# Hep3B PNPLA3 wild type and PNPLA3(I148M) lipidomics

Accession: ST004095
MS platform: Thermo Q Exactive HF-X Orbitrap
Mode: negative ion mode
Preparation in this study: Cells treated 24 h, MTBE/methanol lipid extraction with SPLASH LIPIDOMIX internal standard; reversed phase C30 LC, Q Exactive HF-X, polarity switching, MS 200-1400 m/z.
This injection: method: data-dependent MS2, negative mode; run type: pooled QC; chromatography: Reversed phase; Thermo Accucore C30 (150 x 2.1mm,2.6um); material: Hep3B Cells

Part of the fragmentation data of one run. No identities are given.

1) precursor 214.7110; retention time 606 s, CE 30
124.8113:68 114.5208:91 107.0937:77 76.1708:74 73.3983:89 62.2389:85 62.1185:100 61.7578:77 60.2841:91

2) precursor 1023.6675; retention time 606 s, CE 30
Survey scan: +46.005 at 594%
729.7983:19 704.6862:27 386.2614:22 367.7415:18 302.8357:100 246.9204:16 179.0549:20 176.8165:17 101.0231:20 89.0230:20 86.0866:17 80.0846:17

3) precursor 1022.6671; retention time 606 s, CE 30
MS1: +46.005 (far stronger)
916.8361:24 822.6332:26 704.7181:43 536.5041:46 302.8462:46 302.8233:100 221.0669:33 182.9318:23 179.0555:33 174.9557:50 161.0447:31 113.0233:42 101.0231:49 89.0233:29

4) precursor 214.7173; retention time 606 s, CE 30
197.3948:68 190.5171:66 160.4706:69 154.2198:60 137.2639:68 106.2918:69 78.6518:61 62.0817:100 59.3270:64 57.3215:66 50.6030:59

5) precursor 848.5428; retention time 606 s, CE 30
440.9481:54 433.9551:47 272.8488:56 214.9353:100

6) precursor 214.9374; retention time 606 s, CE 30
188.2240:100 166.9851:89 52.0752:83

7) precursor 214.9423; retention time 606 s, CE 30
199.3511:53 114.6384:53 110.5086:51 102.3816:48 88.8699:54 62.1775:100 53.5326:61

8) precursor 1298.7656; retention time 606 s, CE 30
1032.9974:16 738.9825:17 710.9664:20 710.8956:27 492.9688:17 384.2602:13 336.1000:16 312.3489:14 302.8308:100 172.9265:12 151.0566:13

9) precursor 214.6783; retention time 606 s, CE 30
180.0939:92 124.0197:84 117.1423:84 62.0462:100 59.9061:77

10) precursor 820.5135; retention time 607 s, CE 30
707.6619:53 554.5012:34 372.3752:31 326.1048:26 302.8412:100 302.8186:83 162.8537:25 156.9578:29 121.9713:26 103.0947:26 90.0690:27 86.9942:30 68.0983:31

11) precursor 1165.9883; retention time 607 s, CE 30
1014.1443:58 852.6701:47 724.4983:48 702.8998:100 553.1091:55 483.3879:45 433.5299:58 430.5169:55 391.2324:43 366.8872:42 302.8407:87 302.8205:99 108.9521:47

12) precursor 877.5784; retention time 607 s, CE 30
702.8537:24 623.2929:25 494.8338:28 302.8323:100 228.1543:23 70.8838:25 62.0876:22

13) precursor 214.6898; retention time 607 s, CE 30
202.7738:93 119.7450:100 103.3348:96 80.2542:96 68.0988:98 66.1515:89 55.3851:90

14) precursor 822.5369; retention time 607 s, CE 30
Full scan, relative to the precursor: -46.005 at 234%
749.8305:35 704.0889:54 704.0303:33 644.8572:34 589.9417:32 570.6388:38 466.1302:33 311.6857:36 302.8409:58 302.8199:100 189.8102:32 166.1464:31 125.9985:32 69.8935:31

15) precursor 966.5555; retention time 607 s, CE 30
895.6741:24 702.2466:30 382.9188:25 380.4285:22 302.8305:100 291.0004:20

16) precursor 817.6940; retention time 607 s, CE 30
763.2007:59 702.2701:55 702.1944:58 682.7215:52 598.6606:58 469.7603:50 327.9230:60 302.8412:100 302.8203:89 254.2570:74 221.8257:53 204.1332:55 88.8961:53 62.0753:51

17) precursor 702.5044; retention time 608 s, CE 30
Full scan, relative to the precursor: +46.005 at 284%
428.5238:49 312.9101:41 302.8399:100 302.8198:63 267.2334:53 253.2167:98 241.2170:58 227.2015:47 212.2174:54 191.1611:41 123.0428:40 62.0565:47 51.9848:43

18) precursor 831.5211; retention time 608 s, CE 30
702.5872:42 567.2080:25 466.4814:27 313.8608:27 303.8071:24 302.8247:100 287.9885:24 265.8997:23 200.1193:24 166.8393:22 155.0166:23 95.8694:21 90.0466:24 62.0753:29

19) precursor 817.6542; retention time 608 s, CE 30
593.3212:97 319.8394:74 302.8309:100 285.2633:77 206.9083:72 195.2141:70 150.9317:79 123.9937:77

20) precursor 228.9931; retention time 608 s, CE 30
217.0424:4 182.9878:38 163.0083:4 157.9452:5 139.1503:4 136.9845:4 127.8667:4 112.9845:100 85.0896:4 75.9105:4 68.9946:9 62.0826:5

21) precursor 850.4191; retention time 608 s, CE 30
799.9156:10 503.0249:10 303.2334:16 302.8285:11 301.2171:100 286.3161:9 281.2484:92 279.2326:12 257.2271:41 208.2103:8 193.8054:8 174.0253:8 168.0422:9 139.1785:8

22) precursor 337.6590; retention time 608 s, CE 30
302.8379:100 295.9766:66 179.2265:62 160.9033:65 155.1060:63 102.1311:60 79.1140:62 79.0638:59 66.0634:59 50.9271:67

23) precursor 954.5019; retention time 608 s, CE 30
944.1385:20 829.9040:25 798.5958:24 792.3994:21 703.3067:30 511.1616:20 340.3676:21 308.9468:21 302.8467:21 302.8293:100 199.7672:21 181.0511:20 109.8960:21 73.9092:21

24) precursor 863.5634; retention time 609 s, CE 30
704.7176:45 704.6628:28 572.0298:30 302.8438:34 302.8230:100 292.9416:23 265.8716:22 251.8593:24

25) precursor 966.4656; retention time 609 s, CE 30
890.8915:21 878.7260:20 837.9788:22 704.7064:39 674.1214:23 650.3038:18 403.8655:23 384.2249:21 302.8354:100 302.8139:40 158.0133:19 116.0651:18

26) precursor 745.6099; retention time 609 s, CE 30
704.9433:5 701.9048:8 676.7241:6 662.9575:6 661.3833:6 315.7885:6 302.8255:22 293.0599:6 281.2484:64 253.2171:100 198.7768:6 171.0056:6 152.9949:8 62.0751:7

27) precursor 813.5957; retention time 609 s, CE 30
702.1165:26 566.5058:21 302.8314:100 250.0924:23 167.1557:19 112.9845:81 68.9946:25 62.0783:27

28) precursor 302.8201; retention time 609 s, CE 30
290.8257:100 135.0440:76 131.8872:84 102.0626:79 78.0139:83

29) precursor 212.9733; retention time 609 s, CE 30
168.9885:100 166.9931:3 50.0673:3

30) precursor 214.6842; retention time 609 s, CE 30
148.8339:92 67.0960:100

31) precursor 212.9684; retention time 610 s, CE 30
168.9886:100 160.3569:3 112.4365:3 82.2619:2 72.9754:3 68.4086:3 53.5299:3

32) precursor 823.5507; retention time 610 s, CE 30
702.8961:56 554.2961:32 446.1440:27 378.9055:31 331.2636:45 302.8367:100 281.2487:43 242.9702:36 62.0820:42

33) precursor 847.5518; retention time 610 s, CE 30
781.8984:22 702.8504:35 639.3454:27 430.0623:23 428.7477:22 302.8284:100 126.0566:19 65.0775:21

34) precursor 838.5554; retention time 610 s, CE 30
636.0079:79 553.0325:71 302.8260:100 144.1682:67 140.8402:68 110.0152:65 98.0932:75 65.9925:68 61.9629:71

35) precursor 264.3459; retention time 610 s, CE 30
124.8655:60 122.0779:54 112.9844:63 109.0067:68 62.0714:100

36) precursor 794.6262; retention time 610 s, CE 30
701.8420:25 643.3906:25 494.1572:23 474.7313:23 428.7428:25 401.0632:22 396.9951:22 354.7687:22 302.8323:100 300.2607:25 202.9617:22 153.0036:22 88.1065:23 69.0358:26

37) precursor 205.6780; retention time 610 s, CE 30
192.4571:91 161.5929:98 90.4953:90 89.2061:90 71.6550:100 64.9183:87 60.1531:94 56.3434:98

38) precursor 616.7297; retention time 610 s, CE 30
467.8537:24 307.1906:27 214.9239:100 207.1499:21 201.8361:23 183.0402:26 115.1037:24 56.9309:24 53.0776:22

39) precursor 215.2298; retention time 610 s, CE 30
209.3259:95 160.4410:87 123.4078:94 99.9482:98 89.1392:85 87.7121:100 74.2764:97

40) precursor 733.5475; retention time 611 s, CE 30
687.5071:36 673.5275:57 449.2146:31 302.8269:36 256.2363:56 255.2325:77 219.8027:26 214.9250:100 183.8857:31 168.0421:72 158.0497:32 152.9949:56 145.8662:28

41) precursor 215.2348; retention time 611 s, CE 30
147.1908:62 110.9202:58 62.0793:100

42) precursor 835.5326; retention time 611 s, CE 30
702.5317:35 663.1321:23 562.5494:22 353.1402:21 334.1709:21 302.8278:100 281.2488:36 205.0347:21 160.9190:20 152.9952:34 104.0700:19 94.0658:21 76.9737:24 62.0750:37

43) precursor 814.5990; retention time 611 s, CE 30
702.6583:29 498.9874:20 341.9856:22 302.8329:100 261.0165:24 249.0567:20 239.0886:19 185.9069:19 146.8633:18 128.9823:21 112.9845:44 68.9946:22 62.0765:41 60.9205:18

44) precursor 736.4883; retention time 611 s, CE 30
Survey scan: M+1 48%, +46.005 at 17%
701.5151:9 525.7319:6 452.2791:5 303.2321:7 302.8331:21 301.2169:82 257.2275:33 255.2327:100 246.1858:6 241.2171:18 227.2013:23 217.8401:6 213.1858:6 140.0108:7

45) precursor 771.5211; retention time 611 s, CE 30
754.6386:22 714.4200:22 706.8541:40 706.7903:25 656.8497:21 654.2149:22 543.8517:21 486.2829:23 392.8400:23 378.8937:24 377.2114:23 302.8430:41 302.8221:100 85.8717:23

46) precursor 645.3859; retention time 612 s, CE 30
563.6482:26 436.9982:31 317.9983:26 302.8239:100 204.0201:23 195.8676:26 97.8835:23 75.9507:21 62.0751:25

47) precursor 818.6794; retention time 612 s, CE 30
790.9727:43 644.2552:39 582.7406:37 500.4985:42 438.1144:36 302.8350:53 214.2708:46 214.2648:56 214.2523:100 174.9733:32 156.1587:35 104.9363:35 75.0676:36

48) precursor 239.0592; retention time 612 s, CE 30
233.9524:14 223.0276:100 222.2767:13 221.1156:11 213.1042:30 213.0915:39 83.9639:12

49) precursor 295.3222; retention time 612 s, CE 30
283.9010:27 274.8773:30 249.1409:27 230.9861:84 213.0963:59 213.0825:100 145.0101:25 70.9178:28 59.9005:32

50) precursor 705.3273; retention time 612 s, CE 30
703.0591:54 668.0437:30 371.7908:28 325.6724:31 302.8391:100 302.8181:56 101.9790:26 94.9363:28 54.9684:28

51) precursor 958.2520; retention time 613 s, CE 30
941.6062:53 547.6281:51 318.9525:66 302.8386:98 302.8188:100 191.1497:46 160.0598:57 96.0445:49

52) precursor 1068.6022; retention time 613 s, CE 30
698.5578:20 536.5050:43 302.8359:21 263.0772:14 221.0661:73 179.0553:85 161.0446:62 143.0339:56 119.0340:37 113.0234:55 101.0233:100 89.0233:95 87.0077:14 85.0283:12

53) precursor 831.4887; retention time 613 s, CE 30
702.2423:51 582.1376:40 546.6060:36 469.2843:33 418.2443:32 318.7076:36 302.8380:100 295.0940:36 282.9545:30 282.9352:32 251.1646:31 170.8156:30 75.0224:32 62.0667:40

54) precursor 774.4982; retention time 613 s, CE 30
702.2086:6 659.6187:6 450.1606:6 327.2327:7 302.8448:7 302.8249:18 283.2425:11 281.2493:8 279.2327:11 267.2330:39 255.2329:39 253.2172:100 251.2013:53 140.0110:6

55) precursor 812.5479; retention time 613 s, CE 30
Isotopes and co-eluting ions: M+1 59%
702.2505:23 490.7968:19 474.0746:19 450.8185:21 353.0854:22 352.9886:22 318.9962:21 302.8308:100 244.1690:21

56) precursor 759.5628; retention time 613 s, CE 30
703.5570:33 552.7874:23 426.9028:22 302.8364:100 302.8151:35 282.2512:24 281.2480:40 279.2326:39 256.2360:26 255.2326:71 202.1653:22 152.9950:78 78.9579:30 62.0921:23

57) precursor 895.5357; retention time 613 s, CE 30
758.3135:25 701.1289:25 506.4118:27 501.5861:29 446.3698:25 445.0193:24 302.8358:100 147.9400:22 99.0415:24 62.0910:32

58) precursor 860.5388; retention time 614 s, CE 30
702.7718:73 615.7105:37 528.9205:36 320.0422:34 307.9655:35 302.8397:100 302.8185:83 269.3120:45 215.9894:37 213.1845:34 186.9872:33 139.8205:33 71.0070:39 62.0884:53

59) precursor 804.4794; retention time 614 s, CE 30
692.8506:17 363.7924:17 349.2283:14 347.9598:15 302.8382:20 302.8222:18 301.2165:25 259.1580:16 255.2320:19 212.0268:100 212.0145:28 193.9458:16 76.9418:14 61.9872:17

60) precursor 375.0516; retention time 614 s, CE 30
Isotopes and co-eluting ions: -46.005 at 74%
311.8189:26 302.8358:100 270.8726:21 245.7702:22 228.2818:23 214.0410:22 153.1345:23 62.0873:30 56.0278:29 50.0796:27

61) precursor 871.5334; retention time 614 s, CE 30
703.3135:41 465.3002:23 340.9925:24 302.8256:100 291.2935:22 182.1782:24 163.9664:22 110.0579:21 109.9057:21 106.1367:22

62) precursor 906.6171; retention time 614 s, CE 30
840.3532:38 732.6595:33 706.6755:28 701.9626:34 588.1014:29 302.8342:100 302.8164:31

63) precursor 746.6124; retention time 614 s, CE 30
697.7155:28 544.1595:35 487.7291:28 476.4590:30 408.1798:32 338.1518:27 302.8362:95 302.8161:30 299.7820:30 282.2527:59 281.2494:89 254.2205:62 253.2171:100 77.9029:34

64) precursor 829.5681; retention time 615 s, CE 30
774.3466:23 702.8902:38 687.6942:19 626.5665:21 566.4536:19 526.8319:20 475.4023:18 302.8293:100 245.2448:20 142.9214:20 105.8891:18 62.0831:24 61.0868:20

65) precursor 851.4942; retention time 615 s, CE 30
702.8749:17 507.4655:9 336.2952:9 328.2932:9 302.8390:13 302.8179:18 302.2203:89 301.2170:97 282.2520:79 281.2484:100 258.2309:27 257.2273:34 224.0688:9 168.0424:22

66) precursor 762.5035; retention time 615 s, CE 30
303.2327:14 302.8311:20 301.2170:42 281.2485:53 279.2322:12 267.2331:43 257.2272:15 255.2321:6 253.2171:100 241.2171:64 239.2005:7 227.2011:25 168.0424:9 140.0109:8

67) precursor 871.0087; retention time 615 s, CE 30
618.9128:24 615.7733:23 491.3675:26 445.4432:24 340.3881:24 302.8341:100 291.2339:26 151.0436:20 143.8498:23 140.1544:19 62.0852:33

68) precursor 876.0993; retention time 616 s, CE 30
702.3997:27 677.9797:20 538.4702:17 445.4060:19 401.1318:19 373.2776:19 326.7613:19 302.8309:100 264.2057:17 140.1222:15 67.9342:17 62.0778:27

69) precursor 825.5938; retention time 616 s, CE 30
701.7850:7 622.3713:5 480.3098:8 302.8333:19 302.2206:87 301.2172:94 258.2307:17 257.2269:33 256.2362:61 255.2327:100 224.0688:6 203.1799:7 168.0426:15 78.9579:5

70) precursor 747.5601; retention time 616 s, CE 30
726.5887:3 702.6677:6 687.5433:5 455.9737:3 306.1002:3 302.8404:7 302.8204:7 300.9293:4 281.2485:100 255.2327:92 253.2187:3 168.0425:3 152.9951:5 78.9579:3

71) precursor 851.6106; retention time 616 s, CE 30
793.6401:9 702.6707:9 425.5118:7 304.9024:7 302.8242:22 302.2206:67 301.2171:92 282.2523:65 281.2488:100 258.2314:18 257.2278:30 228.9077:7 224.0695:9 168.0422:12

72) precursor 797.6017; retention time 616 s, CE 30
763.2935:22 702.6156:31 654.4886:22 601.4962:25 540.5229:22 536.6920:22 484.0147:20 454.6881:24 302.8313:94 189.0922:19 153.1559:19 136.9345:19 112.9847:100 62.0718:32

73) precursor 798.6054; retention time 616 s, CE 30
785.3671:32 524.2178:28 370.0986:28 302.8252:100 196.7878:28 112.9844:66 104.0892:23 76.9497:22 62.0789:30

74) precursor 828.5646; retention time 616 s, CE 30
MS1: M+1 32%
789.6572:35 728.7252:30 702.2435:41 701.6722:37 403.6815:30 377.2115:42 342.0943:29 302.8374:68 288.2924:100 241.2168:95 241.0113:51 233.1584:27 212.8711:27 62.0598:45

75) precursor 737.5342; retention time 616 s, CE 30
702.1313:4 453.2821:7 302.8230:9 302.2204:66 301.2170:67 258.2307:23 257.2274:31 256.2361:57 255.2327:100 203.1804:7 196.0377:13 140.0106:19 78.9579:4 59.0127:6

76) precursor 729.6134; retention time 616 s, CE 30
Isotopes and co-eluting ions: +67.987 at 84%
702.1609:35 407.7224:31 302.8250:100 287.2643:30

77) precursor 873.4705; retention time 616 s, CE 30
568.8738:42 335.8804:36 311.9918:36 309.3733:43 302.8017:38 214.9953:100 214.9832:49 207.1291:36 143.8206:33 142.9935:32 139.1281:45 104.0574:37 61.9521:36

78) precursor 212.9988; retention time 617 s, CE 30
186.1213:3 168.9885:100 166.9929:4 150.0558:3 114.9139:3 114.0005:3 112.9848:4 105.0674:4 62.0920:5

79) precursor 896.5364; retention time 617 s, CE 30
702.3699:57 377.3871:37 302.8407:76 302.8197:100 122.0855:44 89.9374:31 62.0712:61

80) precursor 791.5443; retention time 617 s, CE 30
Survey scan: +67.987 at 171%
702.4755:37 302.8394:100 302.8177:61 302.2217:56 301.2176:45 282.2520:69 281.2490:80 192.9516:29 62.0720:40

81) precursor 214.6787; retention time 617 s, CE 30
189.9127:83 147.5315:99 117.2111:83 101.5742:96 92.6746:85 80.5061:82 69.2663:81 66.7991:80 59.4282:86 58.6109:87 57.6600:92 56.6634:78 52.8184:79 50.9020:100

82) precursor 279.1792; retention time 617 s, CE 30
252.0734:32 248.9944:33 243.8743:29 214.9257:100 142.8854:27 90.0648:27 57.0732:30

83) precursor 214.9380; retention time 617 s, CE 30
65.0268:53 64.9026:55 62.0828:100

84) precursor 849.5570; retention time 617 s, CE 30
723.0169:47 722.1643:47 568.9236:46 302.8342:61 299.8461:45 264.1120:41 248.9239:39 222.0466:48 214.9339:85 214.9232:100 160.0014:47 151.1483:42 97.1307:45 82.1083:41

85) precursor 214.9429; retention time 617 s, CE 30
137.0699:99 107.0416:100 67.0180:99

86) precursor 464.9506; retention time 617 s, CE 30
454.2667:20 416.0538:20 326.3264:21 307.3015:28 302.8250:100 141.0267:22 116.1377:21 96.9414:22 62.0941:35

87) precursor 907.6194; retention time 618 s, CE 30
825.8572:38 629.8105:29 541.2247:27 523.5344:33 214.9350:100 180.0784:30 124.8330:27 64.9226:26

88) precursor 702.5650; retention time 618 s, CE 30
411.3023:18 302.8299:65 267.2327:25 253.2174:100 241.2170:54 233.2312:17 158.1949:19 100.9640:15 91.8860:18 78.9226:16 62.0510:24 53.0663:15

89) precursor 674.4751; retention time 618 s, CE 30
302.8346:100 281.0286:20 273.0610:21 253.2176:56 205.9615:25 113.0051:20 77.1075:22 65.0082:20 62.0872:32 61.9825:29 57.0149:19

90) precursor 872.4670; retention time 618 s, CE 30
769.6019:30 707.1018:52 618.2432:39 608.2981:32 599.8282:31 373.9634:27 372.1447:38 302.8421:77 302.8200:100 301.2180:32 160.9259:35

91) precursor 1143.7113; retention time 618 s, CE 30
1133.2915:21 998.0551:20 970.8704:18 707.1745:34 568.7330:18 548.3298:17 495.5149:20 485.8100:17 302.8346:100 271.8221:20 258.9405:17 191.1665:19 173.9343:15
